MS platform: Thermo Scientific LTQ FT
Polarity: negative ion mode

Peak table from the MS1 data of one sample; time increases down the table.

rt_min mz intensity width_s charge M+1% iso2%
37.51 715.226 1.0e3 10 - - -
37.51 439.935 7.9e2 22 - - -
37.55 971.362 1.8e3 17 - - -
37.55 1136.666 1.6e3 27 - - -
37.55 530.899 1.0e3 41 - - -
37.59 905.276 4.8e3 11 - - -
37.59 1321.180 3.4e3 12 - - -
37.59 591.059 1.1e3 22 - - -
37.63 160.957 6.7e3 33 - - -
37.73 1078.049 7.9e3 12 3 293 -
37.73 1079.902 7.5e3 13 - - -
37.75 1079.098 9.9e3 8 3 270 -
37.75 1079.327 9.9e3 9 3 218 -
37.75 1078.159 9.4e3 15 - - -
37.75 1078.104 8.7e3 11 - - -
37.75 1078.074 7.1e3 8 - - -
37.77 1078.187 8.9e3 11 - - -
37.77 1077.995 8.9e3 15 3 199 -
37.79 1077.910 6.1e3 11 3 201 -
37.81 1078.929 8.3e3 15 - - -
37.81 1080.688 7.3e3 23 - - -
37.84 1078.845 9.5e3 15 - - -
37.84 1077.963 6.7e3 15 - - -
37.86 1079.212 7.1e3 18 - - -
37.86 1079.271 6.1e3 18 - - -
37.88 1079.157 9.4e3 10 - - -
37.88 1230.505 9.2e3 4 - - -
37.88 1097.553 7.0e3 5 - - -
37.93 1282.517 6.5e3 10 - - -
37.93 1182.454 4.6e3 9 - - -
37.95 1213.679 3.8e3 312 1 73 -
37.98 561.217 8.1e3 9 - - -
37.98 160.957 6.8e3 7 - - -
37.98 162.954 5.2e3 42 - - -
38.01 1343.854 4.4e3 11 3 198 -
38.01 1135.663 2.6e3 97 - - -
38.04 1360.190 4.9e3 11 - - -
38.04 1099.685 3.6e3 1123 1 77 -
38.04 1359.524 3.2e3 9 1 123 -
38.08 160.957 6.6e3 35 - - -
